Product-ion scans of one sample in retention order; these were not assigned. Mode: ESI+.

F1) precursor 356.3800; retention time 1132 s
mz	Relative
83.0855	0.62
88.0745	0.62
90.9762	1.00
107.0876	0.34
161.0176	0.42
186.2213	0.52
216.2311	0.29
220.9325	0.29
229.1137	0.35
270.2747	0.22
271.1604	0.34
296.2920	0.87
297.0653	0.20
338.3416	0.29

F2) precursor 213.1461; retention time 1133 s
mz	Relative
73.9974	0.47
84.9570	0.60
90.9765	1.00
91.0296	0.06
98.9746	0.65
99.0025	0.08
113.9405	0.31
163.9756	0.12
171.0888	0.29
182.1173	0.21
192.1829	0.25
200.0954	0.93
200.1275	0.11

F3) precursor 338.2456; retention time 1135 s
mz	Relative
80.9473	0.23
85.0628	0.27
138.0618	0.07
165.0872	0.16
186.2200	0.30
186.8419	0.04
203.2034	0.07
223.0950	0.14
243.0848	0.19
280.2415	0.31
295.7050	0.06
296.2904	0.13
307.1887	0.24
338.2453	1.00

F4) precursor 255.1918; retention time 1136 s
mz	Relative
102.0904	1.00
102.1101	0.15
132.1056	0.05
136.1633	0.08
140.9218	0.28
153.1964	0.04
172.1111	0.12
200.8233	0.19
214.1078	0.28
234.2814	0.03
255.1933	0.58

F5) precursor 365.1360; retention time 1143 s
mz	Relative
80.9477	0.17
81.0294	0.16
85.9969	0.18
90.9749	0.09
126.0529	0.23
151.9067	0.10
156.0797	0.15
189.0433	0.09
205.1186	0.10
233.0697	0.09
240.2267	0.10
263.2148	0.09
307.2695	0.34
365.1361	1.00

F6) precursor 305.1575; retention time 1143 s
mz	Relative
70.0621	0.02
73.0644	0.03
90.9772	0.03
91.0529	0.02
111.0785	0.05
195.9250	0.01
201.1115	0.05
201.1393	0.01
224.8167	0.01
233.1158	0.03
305.1565	1.00

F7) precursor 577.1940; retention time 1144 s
mz	Relative
80.9460	0.12
123.0412	0.12
181.1602	0.07
209.1150	0.08
261.1821	0.06
288.9221	0.37
312.2772	0.05
397.2720	0.06
458.9152	0.12
462.2537	0.09
492.1536	0.12
510.8060	0.11
544.9818	0.07
577.1957	1.00

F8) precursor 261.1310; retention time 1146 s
mz	Relative
62.9824	0.01
80.9483	0.15
80.9991	0.01
88.0759	0.06
96.0403	0.04
97.0545	0.01
107.9642	0.04
125.9846	0.03
152.1300	0.01
170.1555	0.04
188.9028	0.02
236.1287	0.02
261.1306	1.00

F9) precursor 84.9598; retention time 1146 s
mz	Relative
63.9260	1.00

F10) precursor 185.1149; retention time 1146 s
mz	Relative
78.0420	0.13
78.0796	0.03
83.0838	0.08
84.9452	0.15
98.9613	1.00
99.0054	0.02
99.9702	0.42
100.9571	0.87
100.9704	0.49
101.9504	0.15
101.9628	0.10
128.1410	0.26
130.1598	0.48
163.8831	0.04

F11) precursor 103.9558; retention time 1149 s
mz	Relative
60.0803	1.00
61.0825	0.24
72.0760	0.16

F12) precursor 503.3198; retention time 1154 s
mz	Relative
109.1015	0.18
224.9885	0.11
241.1593	0.05
277.0980	0.06
298.1668	0.06
299.0246	0.07
314.8757	0.06
320.9966	0.11
338.8378	0.16
362.2767	0.07
371.7954	0.06
428.3186	0.11
441.3447	0.08
503.3177	1.00

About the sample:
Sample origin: Homo sapiens
Mass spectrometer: 6540 Q-TOF LC/MS
Study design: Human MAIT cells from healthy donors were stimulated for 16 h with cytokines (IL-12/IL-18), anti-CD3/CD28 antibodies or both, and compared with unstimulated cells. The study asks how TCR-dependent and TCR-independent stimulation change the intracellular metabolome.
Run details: time: 16 h; material: MAIT cells (CD161+ TCR Va7.2+), intracellular extract; treatment: IL-12/IL-18 cytokines
Study: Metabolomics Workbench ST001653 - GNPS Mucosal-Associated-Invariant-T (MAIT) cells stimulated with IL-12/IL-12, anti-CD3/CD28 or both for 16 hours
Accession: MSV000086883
